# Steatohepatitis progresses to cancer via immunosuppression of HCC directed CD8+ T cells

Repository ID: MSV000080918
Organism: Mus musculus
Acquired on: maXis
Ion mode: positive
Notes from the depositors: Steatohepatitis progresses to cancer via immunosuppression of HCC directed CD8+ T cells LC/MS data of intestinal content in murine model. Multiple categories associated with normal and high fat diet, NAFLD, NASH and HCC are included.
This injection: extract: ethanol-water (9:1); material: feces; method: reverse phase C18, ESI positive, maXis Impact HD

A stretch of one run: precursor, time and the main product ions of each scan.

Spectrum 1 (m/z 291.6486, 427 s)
Ion m/z: 104.108, 109.096, 112.993, 118.920, 128.036, 149.137, 172.961, 174.968, 179.127, 180.958, 184.068, 198.959, 204.087, 208.005, 209.061, 216.984, 240.098, 241.036, 241.115, 265.108, 273.007, 276.037, 283.142
abundance: 243, 218, 252, 218, 210, 269, 227, 201, 294, 353, 252, 168, 260, 252, 285, 134, 378, 210, 336, 185, 269, 134, 999

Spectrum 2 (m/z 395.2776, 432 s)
Ion m/z: 83.039, 109.100, 114.032, 121.030, 150.055, 154.937, 156.038, 157.068, 160.043, 171.121, 198.144, 214.068, 228.011, 251.133, 296.088, 313.161, 326.022, 327.119, 327.220, 346.197, 357.153, 358.093, 370.223, 373.220, 375.288, 376.136, 393.259, 395.277
abundance: 35, 84, 38, 32, 32, 46, 47, 50, 39, 33, 35, 35, 43, 35, 43, 47, 35, 35, 44, 33, 41, 50, 39, 47, 38, 63, 999, 805

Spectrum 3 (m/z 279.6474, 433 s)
Ion m/z: 104.109, 112.993, 125.002, 130.999, 139.115, 149.021, 154.945, 158.030, 162.185, 162.947, 163.020, 167.044, 172.955, 176.945, 184.075, 185.076, 190.969, 213.959, 224.127, 228.979, 238.214, 240.100, 271.035, 271.120, 271.149
abundance: 999, 268, 302, 255, 194, 235, 315, 201, 288, 194, 302, 201, 496, 268, 919, 201, 208, 275, 208, 543, 201, 657, 228, 208, 288

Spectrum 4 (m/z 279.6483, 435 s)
Ion m/z: 81.068, 85.101, 86.097, 104.107, 105.113, 107.083, 119.088, 123.114, 134.102, 136.934, 136.996, 145.104, 146.012, 154.939, 167.027, 169.074, 180.958, 181.966, 184.073, 198.965, 201.165, 202.047, 203.936, 215.080, 224.128, 228.979, 254.979, 256.153, 259.048, 266.025
abundance: 568, 529, 431, 666, 470, 509, 921, 490, 549, 882, 451, 588, 608, 529, 843, 666, 823, 627, 999, 451, 666, 490, 470, 666, 490, 529, 529, 686, 451, 627

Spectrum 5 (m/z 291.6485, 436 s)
Ion m/z: 84.959, 91.055, 104.105, 109.097, 112.991, 124.999, 131.085, 132.996, 139.030, 163.016, 167.044, 180.960, 181.024, 184.045, 184.073, 192.957, 204.057, 207.135, 210.969, 216.976, 225.075, 228.977, 229.004, 241.082, 262.108, 262.126, 269.106, 276.050, 277.330, 280.131
abundance: 289, 599, 999, 311, 278, 344, 444, 311, 355, 278, 932, 311, 444, 411, 588, 500, 366, 466, 289, 677, 333, 821, 389, 278, 289, 444, 389, 400, 466, 699

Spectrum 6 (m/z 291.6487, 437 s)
Ion m/z: 86.094, 94.072, 118.919, 131.006, 136.932, 139.032, 143.086, 149.132, 154.943, 167.045, 172.929, 184.051, 184.075, 185.059, 216.982, 225.073, 227.141, 228.982, 240.093, 244.025, 262.243, 265.137, 266.133, 270.079, 274.086, 275.201, 284.018
abundance: 540, 189, 405, 324, 351, 522, 180, 207, 270, 198, 180, 207, 999, 405, 198, 234, 279, 171, 288, 198, 333, 297, 225, 180, 171, 180, 216

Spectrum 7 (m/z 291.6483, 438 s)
Ion m/z: 104.107, 117.068, 125.063, 131.004, 135.120, 148.123, 157.000, 158.020, 168.046, 181.069, 184.066, 193.055, 202.052, 212.057, 216.976, 225.114, 228.935, 228.984, 229.074, 234.995, 240.099, 241.110, 241.974, 244.034, 263.069, 268.982
abundance: 999, 387, 428, 530, 387, 509, 448, 550, 693, 550, 469, 530, 571, 367, 367, 448, 428, 897, 591, 387, 652, 693, 652, 469, 367, 571

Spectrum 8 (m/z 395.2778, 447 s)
Ion m/z: 110.072, 135.073, 135.117, 151.037, 155.012, 159.120, 201.162, 209.097, 210.972, 228.981, 244.130, 248.214, 267.099, 279.198, 284.240, 287.092, 296.293, 311.181, 316.092, 324.126, 325.171, 329.260, 335.263, 347.204, 353.178, 375.183, 375.286, 379.309, 379.806, 384.073, 384.730, 393.068, 393.169, 393.213, 393.263, 395.276
abundance: 33, 44, 50, 38, 33, 53, 31, 39, 58, 72, 44, 39, 45, 45, 53, 31, 31, 36, 42, 44, 33, 41, 39, 45, 42, 41, 33, 45, 49, 42, 39, 38, 103, 42, 767, 999

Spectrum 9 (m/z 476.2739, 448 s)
Ion m/z: 86.097, 120.965, 126.059, 139.110, 145.993, 146.057, 149.092, 153.043, 154.063, 157.139, 160.044, 195.000, 199.178, 202.163, 205.169, 221.221, 266.164, 311.769, 313.277, 316.241, 333.139, 340.651, 345.192, 355.224, 385.277, 388.133, 392.663, 403.179, 415.230, 433.229, 434.236, 443.239, 463.794, 467.249, 474.147, 476.270
abundance: 105, 359, 114, 105, 145, 114, 105, 127, 105, 140, 140, 123, 114, 105, 114, 110, 127, 131, 294, 105, 140, 127, 114, 123, 114, 101, 123, 131, 118, 907, 254, 105, 184, 149, 114, 999

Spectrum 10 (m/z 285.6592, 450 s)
Ion m/z: 104.109, 118.922, 131.004, 139.004, 143.096, 149.008, 157.873, 158.038, 172.949, 174.962, 180.959, 184.074, 198.964, 199.969, 200.016, 208.971, 210.976, 216.972, 228.976, 233.106, 234.986, 240.100, 244.023, 254.990, 258.033, 263.895, 276.796, 276.883, 277.160, 284.148
abundance: 689, 164, 465, 164, 250, 190, 138, 301, 474, 207, 224, 999, 405, 215, 215, 172, 198, 258, 568, 138, 172, 215, 241, 155, 138, 388, 319, 258, 422, 301

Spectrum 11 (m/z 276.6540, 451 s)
Ion m/z: 87.097, 105.058, 112.987, 123.119, 136.933, 137.134, 167.047, 170.831, 172.951, 173.049, 173.134, 173.933, 180.957, 181.127, 184.074, 188.927, 199.986, 209.164, 214.941, 216.982, 226.013, 237.215, 239.251, 240.020, 240.122, 244.029, 248.011, 253.149, 261.144, 268.148, 270.923
abundance: 296, 493, 321, 567, 469, 481, 345, 703, 333, 284, 296, 296, 666, 296, 999, 407, 321, 321, 370, 333, 271, 395, 308, 481, 271, 345, 493, 555, 395, 567, 345

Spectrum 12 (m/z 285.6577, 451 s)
Ion m/z: 104.105, 114.065, 131.001, 144.063, 149.018, 154.938, 159.025, 162.947, 172.956, 180.963, 184.077, 185.071, 189.096, 190.965, 198.969, 214.017, 216.982, 228.981, 242.064, 254.993, 269.138, 277.025, 277.149
abundance: 315, 526, 749, 276, 315, 355, 394, 302, 999, 210, 460, 158, 710, 263, 697, 276, 605, 237, 276, 381, 315, 460, 631

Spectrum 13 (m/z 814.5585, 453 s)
Ion m/z: 104.107, 313.277, 459.247, 460.253, 518.321, 519.324, 520.326
abundance: 83, 46, 258, 77, 999, 236, 38

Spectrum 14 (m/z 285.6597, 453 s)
Ion m/z: 86.095, 112.993, 113.992, 118.920, 130.999, 146.061, 149.011, 166.130, 167.023, 181.026, 184.070, 188.923, 198.972, 199.937, 210.967, 213.955, 222.014, 225.114, 228.981, 236.987, 240.099, 246.986, 254.997, 263.164, 266.254, 267.833, 268.138, 276.153, 276.915, 277.158, 279.164
abundance: 415, 981, 396, 358, 453, 585, 415, 226, 358, 302, 962, 339, 999, 358, 716, 321, 377, 453, 339, 603, 698, 245, 490, 509, 547, 698, 509, 679, 453, 773, 415

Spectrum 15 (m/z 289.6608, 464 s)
Ion m/z: 97.102, 100.969, 111.115, 118.914, 137.029, 151.146, 170.914, 171.122, 181.025, 184.071, 188.926, 190.130, 196.929, 198.964, 199.944, 204.033, 210.967, 211.009, 214.939, 218.929, 227.204, 228.979, 229.966, 238.004, 241.104, 241.960, 244.262, 247.243, 251.937, 252.943, 256.003, 267.129, 268.960, 270.970, 276.869, 277.146
abundance: 380, 408, 408, 295, 310, 310, 380, 478, 422, 394, 788, 492, 310, 352, 464, 520, 380, 338, 338, 338, 295, 661, 366, 352, 310, 338, 520, 520, 366, 661, 999, 352, 422, 591, 338, 338

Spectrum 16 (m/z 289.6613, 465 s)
Ion m/z: 95.089, 97.095, 99.120, 104.105, 106.082, 114.952, 124.999, 135.119, 136.933, 139.005, 147.020, 152.158, 158.997, 167.042, 181.037, 181.051, 183.046, 184.074, 190.971, 202.025, 213.939, 214.939, 224.102, 228.977, 240.101, 256.019, 258.984, 265.250, 267.164, 267.872, 270.068, 272.151, 274.005, 284.035, 288.142
abundance: 208, 256, 384, 184, 184, 232, 232, 224, 464, 240, 192, 200, 176, 176, 224, 392, 184, 456, 272, 224, 176, 408, 184, 352, 456, 352, 224, 240, 248, 208, 176, 208, 328, 200, 999

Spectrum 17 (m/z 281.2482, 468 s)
Ion m/z: 104.106, 105.110, 107.085, 118.920, 136.935, 139.114, 161.148, 163.015, 172.949, 175.145, 179.169, 184.075, 190.965, 192.962, 198.970, 205.203, 207.190, 222.145, 228.977, 240.097, 244.973, 245.223, 248.144, 257.145, 259.148, 263.240, 269.158, 270.155, 271.870, 278.161, 278.835, 279.167, 279.714
abundance: 468, 458, 333, 656, 645, 416, 354, 333, 489, 520, 354, 489, 999, 520, 333, 354, 333, 416, 593, 354, 333, 510, 520, 333, 375, 728, 385, 593, 437, 479, 343, 333, 323

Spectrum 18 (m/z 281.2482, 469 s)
Ion m/z: 81.068, 86.098, 88.041, 98.104, 104.109, 111.123, 112.988, 118.921, 121.104, 122.104, 125.130, 136.933, 149.013, 158.017, 167.144, 169.125, 170.056, 172.955, 179.180, 184.074, 190.964, 201.994, 205.969, 210.972, 228.979, 253.118, 253.151, 257.142, 269.129
abundance: 342, 335, 192, 185, 370, 253, 287, 219, 205, 205, 315, 616, 233, 233, 424, 212, 233, 260, 383, 999, 876, 240, 301, 198, 794, 233, 212, 506, 240

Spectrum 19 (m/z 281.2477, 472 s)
Ion m/z: 99.080, 104.106, 111.085, 111.124, 118.921, 133.101, 135.116, 136.932, 146.107, 153.167, 154.938, 163.023, 172.954, 175.145, 197.156, 198.967, 199.176, 204.097, 207.176, 221.197, 234.006, 243.878, 245.219, 246.914, 246.993, 263.240, 264.249, 269.838, 279.233, 281.252
abundance: 441, 908, 454, 519, 688, 779, 584, 895, 324, 454, 376, 337, 765, 350, 999, 597, 402, 363, 324, 324, 389, 441, 545, 415, 558, 571, 428, 415, 311, 895

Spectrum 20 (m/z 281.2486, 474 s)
Ion m/z: 83.091, 84.088, 95.052, 95.085, 97.100, 109.100, 111.119, 147.123, 151.104, 154.944, 162.958, 167.046, 172.954, 179.017, 184.075, 193.156, 195.942, 207.075, 221.228, 228.976, 229.075, 231.937, 240.879, 245.222, 251.956, 257.132, 259.156, 260.825, 262.119, 263.243, 264.183, 268.081, 269.155, 269.997, 271.132, 281.249
abundance: 292, 426, 366, 292, 463, 560, 353, 280, 292, 743, 475, 755, 828, 305, 670, 305, 329, 451, 366, 366, 329, 305, 366, 646, 548, 414, 341, 402, 451, 999, 292, 292, 366, 292, 585, 305

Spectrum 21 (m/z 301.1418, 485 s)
Ion m/z: 97.108, 99.084, 147.119, 178.089, 179.076, 183.132, 184.072, 190.965, 191.972, 199.091, 203.174, 221.106, 222.097, 228.964, 232.895, 237.243, 246.142, 258.270, 267.276, 277.164, 285.224, 289.056, 291.179, 301.143
abundance: 141, 98, 104, 71, 74, 67, 44, 71, 61, 101, 64, 67, 114, 40, 74, 124, 108, 77, 87, 101, 111, 108, 67, 999

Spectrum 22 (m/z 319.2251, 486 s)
Ion m/z: 135.066, 158.932, 162.042, 162.947, 163.115, 199.939, 203.108, 251.118, 286.159, 288.179, 300.254, 310.833, 311.859, 315.930, 316.155, 316.284, 317.206, 317.244, 319.226
abundance: 39, 62, 41, 23, 49, 47, 25, 59, 59, 66, 59, 70, 70, 45, 43, 23, 466, 78, 999

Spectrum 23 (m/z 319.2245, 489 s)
Ion m/z: 100.050, 160.102, 167.041, 184.073, 189.124, 197.049, 215.033, 229.081, 237.112, 262.883, 264.991, 275.164, 289.127, 293.128, 300.293, 302.223, 304.244, 317.206, 317.322, 319.223
abundance: 69, 40, 44, 57, 55, 45, 49, 47, 57, 30, 32, 55, 91, 30, 61, 47, 24, 493, 28, 999

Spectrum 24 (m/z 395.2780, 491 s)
Ion m/z: 95.088, 126.096, 145.889, 161.138, 175.135, 179.991, 188.020, 191.184, 204.184, 210.772, 211.058, 219.065, 225.154, 233.067, 238.021, 239.237, 254.209, 262.239, 263.237, 291.203, 295.151, 308.946, 321.665, 329.020, 335.156, 337.148, 343.266, 350.182, 353.182, 357.749, 358.113, 384.066, 385.758, 393.269, 393.299, 395.277
abundance: 55, 40, 55, 45, 48, 50, 69, 45, 28, 43, 50, 48, 47, 40, 50, 40, 55, 42, 31, 35, 31, 36, 42, 29, 38, 31, 40, 29, 33, 24, 35, 36, 43, 128, 73, 999

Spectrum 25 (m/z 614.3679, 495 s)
Ion m/z: 86.097, 120.017, 140.071, 154.997, 158.080, 176.092, 191.081, 191.131, 237.021, 237.105, 244.167, 256.073, 279.091, 294.077, 297.124, 337.267, 341.308, 342.307, 350.229, 353.197, 381.083, 406.209, 416.659, 511.870, 538.218, 542.321, 556.751, 560.154, 560.344, 561.173, 561.340, 572.824, 578.344, 603.380, 612.814, 614.366
abundance: 77, 72, 388, 74, 146, 282, 139, 116, 69, 72, 69, 74, 82, 114, 77, 99, 292, 225, 74, 116, 72, 72, 84, 84, 77, 131, 99, 121, 346, 72, 79, 89, 134, 87, 77, 999

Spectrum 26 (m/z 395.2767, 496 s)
Ion m/z: 83.081, 125.944, 128.019, 149.016, 160.041, 172.008, 179.142, 210.898, 227.198, 239.049, 257.171, 264.276, 265.255, 266.228, 266.266, 271.233, 278.247, 288.849, 301.089, 307.195, 327.284, 331.963, 332.696, 333.150, 335.259, 343.329, 353.656, 357.306, 358.292, 365.121, 365.207, 373.223, 379.277, 379.303, 393.276, 395.278
abundance: 78, 83, 61, 46, 39, 63, 66, 63, 54, 46, 41, 41, 71, 76, 90, 37, 68, 80, 68, 78, 76, 41, 54, 63, 49, 107, 66, 46, 61, 97, 34, 56, 71, 95, 85, 999

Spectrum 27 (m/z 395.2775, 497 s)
Ion m/z: 106.048, 110.074, 128.028, 134.046, 190.164, 205.076, 223.016, 223.174, 228.902, 265.257, 286.180, 299.172, 316.096, 320.260, 322.210, 323.225, 326.163, 338.016, 351.161, 355.190, 357.287, 358.121, 367.076, 373.401, 374.419, 384.088, 388.246, 393.256, 395.275
abundance: 76, 87, 65, 68, 79, 68, 60, 43, 68, 60, 87, 65, 43, 73, 57, 76, 43, 68, 51, 51, 41, 133, 95, 38, 35, 84, 60, 70, 999

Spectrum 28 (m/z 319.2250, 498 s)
Ion m/z: 112.029, 121.035, 136.097, 136.933, 162.094, 184.076, 190.968, 192.957, 246.979, 251.199, 252.257, 270.286, 271.122, 279.232, 300.283, 300.889, 301.100, 307.129, 317.201, 319.225
abundance: 95, 73, 49, 57, 81, 220, 79, 43, 38, 68, 49, 73, 57, 81, 41, 38, 35, 46, 111, 999

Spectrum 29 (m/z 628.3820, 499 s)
Ion m/z: 110.062, 122.060, 125.016, 140.076, 152.073, 155.104, 188.092, 220.035, 276.061, 294.289, 324.272, 325.235, 326.246, 372.680, 374.129, 428.208, 446.226, 474.247, 474.366, 477.225, 484.794, 512.757, 527.890, 544.341, 545.346, 546.345, 574.348, 575.346, 580.289, 592.355, 593.366, 610.366, 622.811, 625.394, 626.377, 628.381
abundance: 76, 385, 63, 63, 165, 59, 518, 248, 207, 83, 74, 281, 76, 57, 107, 98, 70, 67, 61, 91, 78, 74, 70, 936, 331, 91, 83, 63, 76, 322, 231, 290, 72, 74, 63, 999

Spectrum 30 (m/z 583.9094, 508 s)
Ion m/z: 99.986, 155.015, 167.098, 184.078, 246.985, 282.171, 291.172, 299.677, 300.175, 303.185, 325.183, 341.303, 342.172, 359.187, 359.243, 383.832, 415.258, 430.783, 431.793, 432.240, 432.286, 432.714, 432.785, 433.290, 433.763, 433.787, 434.260, 435.272, 436.772, 477.205, 495.239, 506.330, 507.382, 513.231, 580.364, 581.318
abundance: 35, 46, 45, 54, 34, 36, 130, 118, 72, 95, 37, 89, 50, 33, 58, 35, 74, 58, 86, 38, 43, 63, 999, 781, 87, 94, 60, 36, 34, 40, 78, 38, 42, 50, 45, 51

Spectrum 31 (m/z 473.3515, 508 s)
Ion m/z: 85.102, 201.137, 217.128, 223.050, 226.136, 285.177, 303.184, 321.195, 321.240, 322.229, 322.728, 323.232, 330.241, 331.239, 331.734, 377.214, 447.200, 471.337, 473.346
abundance: 43, 43, 80, 37, 127, 72, 175, 41, 46, 999, 479, 120, 33, 75, 130, 63, 41, 35, 138

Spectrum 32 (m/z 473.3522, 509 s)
Ion m/z: 95.081, 118.083, 134.059, 141.046, 149.011, 149.097, 152.152, 155.011, 171.081, 172.953, 175.121, 178.963, 191.106, 193.030, 228.969, 243.154, 271.955, 282.126, 284.167, 303.182, 304.193, 321.205, 322.227, 322.731, 325.663, 329.286, 331.216, 335.201, 348.057, 356.263, 363.232, 405.213, 428.210, 454.769, 471.078, 471.346
abundance: 69, 184, 97, 87, 83, 97, 76, 79, 79, 105, 112, 166, 83, 87, 105, 137, 79, 90, 108, 296, 97, 216, 999, 206, 87, 101, 69, 105, 90, 101, 87, 79, 76, 105, 79, 76

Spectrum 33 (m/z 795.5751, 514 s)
Ion m/z: 375.251, 376.253, 443.312, 444.316, 461.325
abundance: 999, 227, 363, 94, 60

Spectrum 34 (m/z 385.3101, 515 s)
Ion m/z: 93.069, 107.082, 109.107, 119.087, 121.104, 129.104, 131.087, 133.103, 135.112, 145.099, 147.115, 149.133, 161.131, 162.000, 163.137, 175.153, 189.159, 195.146, 211.157, 227.145, 229.075, 229.153, 239.242, 243.219, 244.217, 249.228, 263.200, 275.202, 277.228, 292.242, 321.229, 339.271, 347.213, 366.233, 377.256, 385.307
abundance: 61, 41, 46, 78, 44, 65, 34, 40, 67, 34, 46, 115, 102, 53, 37, 90, 40, 35, 72, 40, 41, 37, 35, 38, 50, 42, 40, 41, 42, 38, 37, 55, 41, 37, 35, 999

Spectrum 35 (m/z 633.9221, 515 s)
Ion m/z: 91.053, 120.091, 129.110, 155.108, 169.049, 184.072, 210.939, 211.045, 229.122, 233.166, 240.098, 241.100, 244.052, 290.103, 291.167, 296.148, 299.680, 303.706, 319.176, 335.187, 341.241, 359.251, 446.802, 456.271, 457.289, 457.795, 458.298, 458.796, 459.267, 459.800, 482.214, 495.244, 507.358, 520.693, 632.264, 632.392
abundance: 49, 53, 63, 57, 73, 89, 57, 57, 51, 67, 55, 61, 61, 51, 120, 71, 144, 67, 67, 138, 55, 101, 59, 59, 53, 999, 432, 205, 107, 59, 53, 73, 87, 67, 57, 63

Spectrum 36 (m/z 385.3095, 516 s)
Ion m/z: 81.069, 85.065, 101.060, 119.084, 129.975, 131.080, 133.097, 134.994, 137.132, 145.099, 147.118, 159.101, 169.130, 173.129, 177.124, 187.147, 203.148, 215.179, 217.154, 229.158, 229.193, 231.176, 239.989, 243.204, 251.050, 253.207, 321.254, 323.263, 327.155, 335.229, 336.195, 339.281, 340.277, 367.307, 382.694, 385.305
abundance: 116, 139, 111, 125, 148, 120, 240, 106, 153, 125, 130, 134, 236, 180, 134, 134, 143, 102, 125, 130, 208, 153, 116, 106, 134, 148, 102, 111, 130, 134, 180, 106, 130, 116, 116, 999

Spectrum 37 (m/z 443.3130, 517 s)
Ion m/z: 90.058, 93.070, 125.019, 126.060, 135.116, 147.120, 175.079, 184.075, 185.098, 188.928, 193.090, 200.057, 201.034, 207.203, 219.209, 221.021, 228.123, 237.109, 267.151, 275.108, 298.204, 304.017, 304.191, 314.071, 317.181, 333.152, 370.372, 375.245, 388.180, 394.273, 398.269, 408.217, 409.169, 424.163, 429.289, 443.313
abundance: 32, 30, 39, 39, 47, 32, 46, 55, 60, 37, 40, 33, 40, 32, 30, 30, 32, 32, 39, 36, 29, 29, 51, 37, 30, 30, 29, 35, 30, 49, 47, 42, 35, 39, 30, 999

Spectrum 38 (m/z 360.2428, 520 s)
Ion m/z: 107.080, 121.100, 130.998, 143.965, 149.013, 167.019, 190.965, 195.127, 201.049, 205.156, 207.138, 217.079, 237.223, 245.009, 257.043, 257.114, 266.250, 275.196, 302.208, 305.259, 311.191, 312.202, 315.179, 317.113, 317.177, 318.180, 332.076, 335.128, 335.160, 335.195, 343.270, 350.739, 354.275, 358.081, 358.379, 360.246
abundance: 56, 47, 37, 65, 118, 58, 52, 118, 56, 50, 60, 54, 41, 47, 50, 47, 73, 80, 60, 60, 224, 41, 45, 75, 161, 75, 37, 34, 58, 67, 37, 71, 54, 80, 71, 999

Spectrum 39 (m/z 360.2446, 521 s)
Ion m/z: 91.053, 101.059, 107.087, 115.978, 117.067, 119.085, 121.099, 131.003, 137.017, 149.016, 151.019, 161.122, 167.025, 177.165, 181.110, 196.113, 205.119, 230.134, 242.179, 251.015, 251.145, 313.103, 317.179, 328.275, 329.203, 329.213, 333.164, 335.179, 336.189, 340.296, 350.664, 353.264, 358.361, 360.241
abundance: 31, 70, 88, 49, 67, 57, 47, 143, 57, 47, 49, 60, 62, 49, 91, 70, 88, 109, 86, 31, 88, 39, 132, 49, 91, 117, 49, 83, 132, 34, 65, 52, 80, 999

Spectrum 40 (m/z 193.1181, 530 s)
Ion m/z: 111.120, 116.986, 131.004, 135.044, 135.113, 149.013, 155.153, 167.026, 176.965, 177.053, 185.045, 193.119
abundance: 292, 131, 335, 569, 182, 284, 292, 408, 109, 175, 175, 999
